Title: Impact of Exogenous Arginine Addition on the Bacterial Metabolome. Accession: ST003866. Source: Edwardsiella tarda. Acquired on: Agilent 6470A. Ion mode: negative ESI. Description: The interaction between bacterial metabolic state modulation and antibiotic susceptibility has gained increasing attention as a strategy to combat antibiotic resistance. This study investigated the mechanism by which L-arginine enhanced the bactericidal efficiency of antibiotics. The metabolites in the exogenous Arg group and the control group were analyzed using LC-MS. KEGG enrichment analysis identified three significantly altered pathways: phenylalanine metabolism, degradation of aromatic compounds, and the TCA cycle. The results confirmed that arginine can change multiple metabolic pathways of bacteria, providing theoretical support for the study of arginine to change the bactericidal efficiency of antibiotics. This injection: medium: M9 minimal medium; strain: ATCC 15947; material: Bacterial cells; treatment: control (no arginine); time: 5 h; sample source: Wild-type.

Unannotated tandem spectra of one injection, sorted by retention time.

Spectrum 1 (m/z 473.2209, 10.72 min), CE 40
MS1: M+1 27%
441.2325 18
339.2667 6
217.7816 53
217.7545 24
205.1599 8
117.9352 10
116.9274 99
115.9197 21
106.1192 6
99.9247 100
59.9881 5

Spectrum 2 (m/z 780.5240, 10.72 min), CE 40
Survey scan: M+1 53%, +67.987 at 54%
780.5232 99
531.2424 7
399.1857 13
392.6690 6
386.2152 9
383.1915 12
283.2639 100
279.3353 6
157.9666 12
116.9275 26
115.9196 22
112.9847 11
99.9244 72
93.8848 6
91.9095 6
85.0494 7

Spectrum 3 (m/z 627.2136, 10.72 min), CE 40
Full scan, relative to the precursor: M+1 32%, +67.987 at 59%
491.2400 36
423.2526 59
321.1229 9
269.2489 24
255.2333 100
245.1186 10
234.9953 9
167.0111 19
152.9957 16
112.9845 19
78.9579 27
78.0718 8
57.9220 9

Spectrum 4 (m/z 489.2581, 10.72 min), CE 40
421.2360 9
283.1106 100
267.0787 5
253.2172 16
205.1595 5

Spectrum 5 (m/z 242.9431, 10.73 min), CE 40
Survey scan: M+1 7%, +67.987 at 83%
174.9553 100
146.9601 77
118.9651 18

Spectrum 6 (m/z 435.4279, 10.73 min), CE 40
268.2363 6
267.2330 100
167.0104 7
110.9839 6
78.9578 7

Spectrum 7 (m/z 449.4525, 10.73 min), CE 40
282.2514 6
281.2487 100

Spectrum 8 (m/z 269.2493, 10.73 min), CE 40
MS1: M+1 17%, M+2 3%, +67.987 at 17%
224.8757 100
224.8547 74
220.8424 69
156.9145 59
147.1460 58
116.9277 63
115.9189 74
83.0493 63

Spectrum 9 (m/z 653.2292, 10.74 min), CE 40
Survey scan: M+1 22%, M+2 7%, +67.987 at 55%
517.2554 25
449.2668 48
281.2483 100
267.2338 14
219.0567 6
219.0338 8
152.9950 16
112.9843 20
110.9842 4
78.9579 21

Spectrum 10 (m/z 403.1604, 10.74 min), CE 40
267.2325 100
219.0535 16
219.0177 49
218.9501 12
218.7869 13
218.0237 14
130.9424 16
115.9190 12
78.9163 12

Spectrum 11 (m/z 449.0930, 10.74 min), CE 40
281.2485 100

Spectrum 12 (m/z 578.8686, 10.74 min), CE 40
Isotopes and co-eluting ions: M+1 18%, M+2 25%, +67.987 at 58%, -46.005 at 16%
547.6159 7
533.2241 7
381.2026 9
378.0773 8
374.9107 9
306.9192 36
267.2341 20
253.2171 26
248.9606 12
238.9316 50
170.9438 9
167.0113 7
164.9274 6
152.9948 93
112.9846 37
102.9556 100
78.9577 61

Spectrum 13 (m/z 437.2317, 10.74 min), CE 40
269.2394 100
269.2114 9
268.2362 45
267.2327 54
167.0098 8
110.9840 10
78.9577 14

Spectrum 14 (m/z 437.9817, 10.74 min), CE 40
270.2423 6
269.2393 100
269.2114 9
268.2361 51
267.2328 52
167.0104 8
110.9839 9
78.9578 13

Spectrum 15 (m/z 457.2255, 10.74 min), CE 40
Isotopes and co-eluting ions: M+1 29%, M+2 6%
457.2260 13
172.9537 9
116.9273 8
115.9195 100
100.9323 19
99.9244 6

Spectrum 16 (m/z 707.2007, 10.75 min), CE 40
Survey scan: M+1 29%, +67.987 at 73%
503.2384 39
435.2520 31
267.2652 4
267.2328 100
180.9729 6
167.0097 10
112.9843 36
110.9840 7
78.9579 9

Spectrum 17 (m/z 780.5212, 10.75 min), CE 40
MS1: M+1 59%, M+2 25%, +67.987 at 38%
780.5230 82
447.2169 10
430.8113 8
283.2637 94
197.2035 8
183.0115 8
167.9266 7
157.9668 19
116.9273 31
115.9196 25
112.9843 15
99.9244 100

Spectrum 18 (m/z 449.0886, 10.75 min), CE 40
281.2486 100

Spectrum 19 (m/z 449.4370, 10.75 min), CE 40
282.2517 5
281.2487 100

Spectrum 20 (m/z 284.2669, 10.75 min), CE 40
284.2671 100
269.0898 5
268.0829 15
264.9897 8
224.8723 7
222.8401 12
222.7835 4
152.9944 4
148.9559 10
130.9431 9
115.9193 15
99.9242 5
78.9577 15

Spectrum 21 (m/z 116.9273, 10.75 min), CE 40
116.9277 100
100.9246 6
99.9245 20

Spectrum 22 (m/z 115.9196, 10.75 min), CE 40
115.9197 100
100.9247 1
99.9246 26

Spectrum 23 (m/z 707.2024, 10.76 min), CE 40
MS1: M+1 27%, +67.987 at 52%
503.2380 41
435.2528 27
267.2652 4
267.2328 100
218.7730 4
218.7513 11
167.0106 10
152.9945 4
112.9843 30
110.9844 5
78.9579 8

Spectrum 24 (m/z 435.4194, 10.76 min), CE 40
268.2363 5
267.2331 100
167.0105 7
110.9840 6
78.9578 8

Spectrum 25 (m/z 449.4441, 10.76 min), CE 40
282.2517 6
281.2487 100

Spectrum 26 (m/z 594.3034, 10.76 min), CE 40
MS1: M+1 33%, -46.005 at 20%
594.3069 16
464.2735 9
421.2370 28
267.2337 20
223.0811 7
223.0603 8
217.8259 14
217.7881 26
217.7491 5
152.9946 100
137.8473 6
132.9645 5
129.0179 12
126.8926 4
107.0281 5
78.9579 68
57.9603 4

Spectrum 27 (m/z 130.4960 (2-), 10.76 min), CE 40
115.9195 100
100.9324 40

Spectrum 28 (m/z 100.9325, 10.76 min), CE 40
100.9324 100
85.9995 1

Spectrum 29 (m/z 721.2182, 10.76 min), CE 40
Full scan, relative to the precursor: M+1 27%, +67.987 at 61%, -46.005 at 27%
585.2412 4
517.2540 46
449.2663 28
379.4163 5
305.9770 5
282.2484 5
281.2485 100
218.7691 27
180.9727 5
112.9844 40
78.9578 9

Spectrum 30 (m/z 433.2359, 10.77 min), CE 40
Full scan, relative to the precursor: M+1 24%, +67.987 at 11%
433.2372 9
361.2173 6
267.2329 17
217.9625 53
217.9419 5
110.9840 100
78.9577 61
71.0123 4

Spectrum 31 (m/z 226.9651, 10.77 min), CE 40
179.8419 8
178.9914 13
162.9976 10
158.9774 100
142.9913 26
130.9825 79
114.9874 12
102.9873 17
92.9943 11
86.9925 11
70.9974 7
53.9780 7

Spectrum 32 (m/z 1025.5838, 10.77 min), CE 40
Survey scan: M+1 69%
1025.5842 30
560.2977 32
421.2350 4
267.2325 55
218.2473 10
218.2202 9
152.9947 100
96.9681 6
78.9578 69

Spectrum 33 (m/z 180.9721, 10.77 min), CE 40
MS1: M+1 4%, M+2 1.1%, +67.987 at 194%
112.9844 100

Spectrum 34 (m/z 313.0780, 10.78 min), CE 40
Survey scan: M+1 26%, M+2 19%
283.1534 5
272.9961 9
252.9887 7
176.9608 6
152.9944 11
142.9074 5
94.0363 4
92.9997 10
91.0208 100
78.9577 6
74.9895 30

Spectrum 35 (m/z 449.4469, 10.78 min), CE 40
282.2516 5
281.2486 100

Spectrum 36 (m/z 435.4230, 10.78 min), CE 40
268.2362 7
267.2331 100
167.0105 6
110.9840 5
78.9578 7

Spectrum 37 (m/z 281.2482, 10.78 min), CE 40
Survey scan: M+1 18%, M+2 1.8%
281.2487 100
240.9888 1

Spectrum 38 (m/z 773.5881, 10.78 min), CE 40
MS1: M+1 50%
773.5891 100
717.5218 4
526.7644 4
370.1614 3
339.2586 3
326.6780 3
219.1249 20
219.0993 6
211.0318 3
205.1593 36
152.9942 4
137.0041 3
78.9576 5

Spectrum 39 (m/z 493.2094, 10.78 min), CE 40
493.2112 22
435.2527 24
425.2551 9
296.2694 15
295.2636 5
268.2359 25
267.2327 100
257.2404 6
228.2043 13
227.2013 17
167.0101 5
152.9948 17
110.9840 6
78.9578 21

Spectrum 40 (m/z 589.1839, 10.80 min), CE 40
316.9474 26
248.9601 51
218.0558 7
180.9720 17
130.9430 7
115.9196 8
112.9844 100

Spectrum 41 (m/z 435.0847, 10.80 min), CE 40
267.2330 100
167.0104 6
110.9840 5
78.9577 7

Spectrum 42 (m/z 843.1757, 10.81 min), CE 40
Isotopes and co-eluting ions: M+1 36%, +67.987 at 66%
503.2420 28
435.2538 18
414.3864 7
370.0316 7
267.2323 100
248.9613 23
217.7955 66
217.7695 17
180.9727 11
178.1090 6
167.0114 13
112.9844 82
110.9842 8
78.9580 16
72.9900 6

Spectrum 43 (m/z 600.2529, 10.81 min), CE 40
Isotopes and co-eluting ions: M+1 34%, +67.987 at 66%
532.2681 12
464.2771 48
394.2541 8
303.1171 7
299.0174 7
279.2339 11
267.2333 100
224.8620 8
217.7838 33
152.9949 27
84.0233 8
78.9578 34

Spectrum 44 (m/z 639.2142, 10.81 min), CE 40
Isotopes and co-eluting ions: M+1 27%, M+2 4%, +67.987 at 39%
503.2379 28
435.2515 54
267.2328 100
219.0356 12
167.0104 10
152.9946 6
112.9843 15
110.9842 5
78.9578 11

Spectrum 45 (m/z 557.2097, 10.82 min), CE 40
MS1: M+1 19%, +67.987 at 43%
489.2247 30
421.2364 40
284.9305 13
283.1111 18
268.2356 10
267.2319 12
253.2169 100
220.0134 48
152.9951 31
148.9558 23
112.9840 8
78.9579 33

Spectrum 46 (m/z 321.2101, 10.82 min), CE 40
321.2103 100
216.9882 6
184.9150 5
152.9952 4
116.9273 37
96.9588 71

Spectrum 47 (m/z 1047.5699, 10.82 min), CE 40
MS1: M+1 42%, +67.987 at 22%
1047.5710 46
560.3034 9
267.2328 89
248.9612 8
196.0372 5
152.9947 100
112.9843 20
96.9686 7
78.9578 61

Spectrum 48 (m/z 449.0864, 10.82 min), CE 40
281.2485 100

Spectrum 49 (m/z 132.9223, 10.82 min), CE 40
132.9220 13
117.9174 6
116.9194 7
115.9195 100
100.9323 4

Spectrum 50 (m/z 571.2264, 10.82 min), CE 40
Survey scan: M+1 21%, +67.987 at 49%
503.2388 23
435.2514 50
267.2328 100
217.8423 10
167.0104 8
112.9844 4
110.9836 6
78.9578 8

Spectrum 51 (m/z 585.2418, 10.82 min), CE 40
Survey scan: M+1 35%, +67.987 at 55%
517.2549 16
449.2672 44
281.2484 100
78.9578 6
